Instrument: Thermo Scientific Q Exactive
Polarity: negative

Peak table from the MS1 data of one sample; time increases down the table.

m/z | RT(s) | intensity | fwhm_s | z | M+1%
191.858 | 430 | 2.3e5 | 10 | - | -
98.967 | 430 | 1.6e6 | 24 | - | -
281.249 | 430 | 5.4e5 | 68 | - | -
157.087 | 430 | 4.0e5 | 20 | - | -
253.032 | 430 | 2.4e5 | 15 | - | -
299.187 | 430 | 2.2e5 | 12 | - | -
287.187 | 430 | 2.1e5 | 8 | - | -
171.832 | 430 | 2.0e5 | 15 | - | -
112.988 | 430 | 1.9e5 | 17 | - | -
273.171 | 430 | 6.7e5 | 12 | 1 | 18
309.043 | 430 | 6.4e5 | 8 | - | -
209.949 | 431 | 1.1e6 | 10 | 1 | 14
85.029 | 431 | 6.6e5 | 15 | - | -
273.067 | 431 | 6.4e5 | 9 | - | -
171.103 | 431 | 5.0e5 | 58 | - | -
101.061 | 431 | 4.6e5 | 104 | - | -
174.017 | 431 | 2.0e5 | 20 | - | -
136.892 | 431 | 9.0e5 | 25 | - | -
99.009 | 431 | 7.9e5 | 25 | - | -
303.233 | 431 | 4.6e5 | 51 | - | -
259.155 | 432 | 4.0e5 | 22 | - | -
74.025 | 432 | 3.0e5 | 28 | - | -
303.083 | 432 | 1.9e5 | 14 | - | -
256.236 | 432 | 6.8e5 | 50 | - | -
306.058 | 432 | 1.4e6 | 12 | - | -
175.061 | 432 | 1.9e5 | 16 | - | -
106.041 | 433 | 1.1e6 | 2 | - | -
169.834 | 433 | 3.9e5 | 15 | - | -
167.837 | 433 | 3.3e5 | 14 | - | -
417.323 | 433 | 3.9e5 | 174 | - | -
118.041 | 433 | 3.7e5 | 32 | - | -
246.056 | 433 | 5.4e5 | 27 | - | -
284.268 | 434 | 7.3e5 | 61 | - | -
191.045 | 434 | 2.0e5 | 19 | - | -
243.082 | 434 | 3.2e5 | 25 | - | -
389.291 | 434 | 1.1e6 | 130 | - | -
132.012 | 434 | 9.1e5 | 16 | - | -
243.160 | 435 | 1.3e6 | 16 | 1 | 15
144.012 | 435 | 1.3e6 | 16 | - | -
195.030 | 435 | 1.1e6 | 17 | - | -
321.051 | 435 | 2.7e5 | 15 | - | -
136.863 | 436 | 3.0e5 | 51 | - | -
136.052 | 437 | 3.1e5 | 27 | - | -
100.023 | 437 | 1.5e6 | 15 | - | -
236.005 | 438 | 3.0e5 | 58 | - | -
254.016 | 438 | 1.4e6 | 98 | 1 | 7
90.028 | 438 | 2.9e5 | 23 | - | -
92.035 | 438 | 8.2e5 | 32 | - | -
134.047 | 438 | 7.9e5 | 21 | - | -
179.038 | 438 | 7.3e5 | 15 | - | -
141.070 | 438 | 3.1e5 | 2 | - | -
632.302 | 438 | 2.7e5 | 14 | - | -
114.936 | 439 | 4.3e5 | 50 | - | -
140.963 | 439 | 3.2e5 | 2 | - | -
326.111 | 439 | 1.3e6 | 16 | - | -
329.085 | 439 | 1.1e6 | 15 | 1 | 11
390.295 | 441 | 2.5e5 | 130 | - | -
140.964 | 442 | 3.3e5 | 6 | - | -
104.043 | 443 | 3.5e5 | 17 | 1 | 14
127.001 | 444 | 4.4e5 | 43 | - | -
141.070 | 444 | 3.3e5 | 4 | - | -
157.037 | 448 | 1.5e6 | 16 | - | -
106.041 | 450 | 2.4e5 | 4 | - | -
141.069 | 450 | 2.3e5 | 6 | - | -
229.145 | 450 | 2.9e5 | 25 | 1 | 14
322.077 | 454 | 6.7e5 | 2 | - | -
282.103 | 454 | 4.9e5 | 13 | 1 | 18
209.949 | 454 | 4.4e5 | 1 | - | -
197.808 | 454 | 2.9e5 | 1 | - | -
146.082 | 454 | 2.5e5 | 12 | - | -
195.811 | 454 | 2.3e5 | 1 | - | -
164.840 | 454 | 1.9e5 | 2 | - | -
162.842 | 454 | 1.9e5 | 2 | - | -
140.964 | 456 | 3.6e5 | 13 | - | -
437.214 | 456 | 2.5e5 | 8 | 1 | 21
203.093 | 456 | 1.8e5 | 20 | - | -
141.072 | 458 | 3.2e5 | 3 | - | -
74.025 | 458 | 2.5e5 | 4 | - | -
141.070 | 459 | 3.5e5 | 2 | - | -
209.949 | 459 | 1.8e5 | 1 | - | -
140.963 | 459 | 3.5e5 | 2 | - | -
111.020 | 459 | 2.9e5 | 56 | - | -
151.026 | 460 | 8.7e5 | 11 | 1 | 6
141.071 | 460 | 3.6e5 | 2 | - | -
199.038 | 460 | 1.8e5 | 14 | - | -
181.014 | 461 | 2.4e5 | 26 | - | -
214.022 | 461 | 2.2e5 | 10 | - | -
299.006 | 462 | 2.1e5 | 34 | - | -
201.026 | 462 | 5.2e5 | 44 | - | -
234.976 | 463 | 6.1e5 | 45 | 1 | 7
74.025 | 463 | 2.9e5 | 3 | - | -
140.963 | 463 | 3.1e5 | 5 | - | -
218.007 | 464 | 3.5e5 | 44 | - | -
160.062 | 464 | 6.3e5 | 15 | 1 | 8
223.020 | 464 | 4.4e5 | 41 | - | -
141.070 | 465 | 3.5e5 | 5 | - | -
137.036 | 465 | 1.9e5 | 18 | - | -
215.129 | 465 | 5.7e5 | 19 | - | -
130.051 | 465 | 4.8e5 | 22 | - | -
74.025 | 467 | 3.5e5 | 4 | - | -
349.081 | 467 | 4.4e5 | 13 | - | -
140.964 | 467 | 3.4e5 | 3 | - | -
116.035 | 468 | 1.6e6 | 15 | - | -
74.025 | 468 | 3.6e5 | 11 | - | -
236.971 | 468 | 2.4e5 | 49 | - | -
141.070 | 468 | 3.4e5 | 2 | - | -
175.061 | 469 | 2.2e5 | 26 | - | -
140.965 | 469 | 2.6e5 | 7 | - | -
141.071 | 469 | 3.0e5 | 6 | - | -
140.963 | 473 | 2.5e5 | 13 | - | -
141.072 | 474 | 1.8e5 | 4 | - | -
241.072 | 474 | 2.0e5 | 11 | - | -
201.113 | 475 | 1.2e6 | 19 | - | -
106.041 | 475 | 4.8e5 | 2 | - | -
245.103 | 475 | 2.9e5 | 8 | - | -
153.019 | 475 | 2.8e5 | 8 | - | -
243.124 | 475 | 2.8e5 | 11 | - | -
257.103 | 475 | 2.1e5 | 10 | - | -
215.093 | 475 | 4.8e5 | 10 | - | -
231.124 | 475 | 4.8e5 | 11 | 1 | 14
243.087 | 475 | 2.9e5 | 11 | - | -
125.024 | 475 | 2.1e5 | 10 | - | -
203.056 | 475 | 1.3e6 | 8 | 1 | 10
217.108 | 475 | 7.9e5 | 9 | 1 | 12
146.046 | 475 | 5.8e5 | 10 | - | -
201.077 | 475 | 4.9e5 | 9 | - | -
217.072 | 475 | 4.5e5 | 8 | - | -
213.041 | 475 | 4.2e5 | 9 | 1 | 11
322.069 | 475 | 3.6e5 | 8 | - | -
229.108 | 475 | 3.5e5 | 9 | - | -
157.014 | 475 | 3.3e5 | 9 | - | -
227.056 | 475 | 3.2e5 | 9 | - | -
259.082 | 475 | 3.1e5 | 9 | - | -
171.066 | 475 | 3.1e5 | 11 | - | -
259.119 | 475 | 2.9e5 | 11 | - | -
199.061 | 475 | 2.2e5 | 9 | - | -
217.035 | 475 | 2.1e5 | 10 | - | -
132.982 | 475 | 2.0e5 | 13 | - | -
185.022 | 475 | 2.0e5 | 10 | - | -
187.098 | 476 | 1.2e6 | 9 | - | -
360.072 | 476 | 8.1e5 | 9 | 1 | 13
99.045 | 476 | 7.2e5 | 9 | 1 | 7
231.088 | 476 | 6.9e5 | 8 | - | -
187.025 | 476 | 5.9e5 | 7 | - | -
215.056 | 476 | 5.1e5 | 8 | 1 | 13
157.051 | 476 | 3.7e5 | 9 | - | -
257.067 | 476 | 3.7e5 | 9 | 1 | 13
189.041 | 476 | 3.7e5 | 7 | - | -
187.061 | 476 | 3.1e5 | 9 | - | -
199.098 | 476 | 2.6e5 | 12 | - | -
197.009 | 476 | 2.6e5 | 7 | - | -
221.046 | 476 | 2.5e5 | 10 | - | -
221.067 | 476 | 2.4e5 | 9 | - | -
143.035 | 476 | 2.3e5 | 10 | - | -
319.095 | 476 | 2.0e5 | 9 | - | -
245.067 | 476 | 1.9e5 | 8 | - | -
271.083 | 476 | 1.9e5 | 8 | - | -
201.041 | 476 | 1.2e6 | 8 | 1 | 9
187.072 | 476 | 5.7e5 | 8 | - | -
229.072 | 476 | 5.5e5 | 9 | 1 | 11
197.082 | 476 | 2.2e5 | 10 | - | -
273.098 | 476 | 2.2e5 | 9 | - | -
287.114 | 476 | 1.8e5 | 10 | - | -
173.082 | 477 | 6.4e5 | 12 | - | -
127.077 | 477 | 4.9e5 | 10 | - | -
259.073 | 477 | 3.5e5 | 7 | - | -
155.035 | 477 | 3.4e5 | 8 | - | -
111.009 | 477 | 3.3e5 | 11 | - | -
213.077 | 477 | 2.6e5 | 10 | - | -
175.025 | 477 | 2.5e5 | 8 | - | -
295.050 | 477 | 2.6e5 | 11 | - | -
216.099 | 477 | 6.5e5 | 6 | 1 | 10
132.900 | 477 | 3.0e5 | 13 | - | -
135.895 | 478 | 6.0e5 | 14 | 1 | 7
116.929 | 478 | 6.4e5 | 11 | - | -
114.936 | 479 | 3.5e5 | 4 | - | -
115.076 | 479 | 5.4e5 | 97 | - | -
137.892 | 479 | 2.1e5 | 13 | - | -
235.954 | 480 | 2.9e5 | 35 | - | -
194.906 | 480 | 2.6e5 | 13 | - | -
117.019 | 480 | 1.6e6 | 21 | - | -
73.029 | 481 | 7.9e5 | 112 | - | -
141.071 | 481 | 1.9e5 | 3 | - | -
76.970 | 482 | 2.4e5 | 59 | - | -
114.936 | 483 | 3.5e5 | 32 | - | -
74.025 | 483 | 1.9e5 | 9 | - | -
92.928 | 486 | 4.4e5 | 42 | - | -
106.041 | 486 | 4.7e5 | 2 | - | -
179.038 | 487 | 1.0e6 | 47 | - | -
86.000 | 489 | 9.4e5 | 114 | - | -
95.980 | 490 | 2.3e5 | 53 | - | -
179.038 | 490 | 1.0e6 | 4 | - | -
176.984 | 491 | 2.4e5 | 44 | - | -
119.017 | 494 | 1.1e6 | 51 | - | -
179.038 | 494 | 1.0e6 | 10 | - | -
172.958 | 494 | 3.2e5 | 58 | - | -
140.963 | 495 | 2.4e5 | 5 | - | -
144.103 | 495 | 2.9e5 | 22 | - | -
141.070 | 497 | 2.3e5 | 3 | - | -
138.020 | 499 | 6.8e5 | 27 | 1 | 8
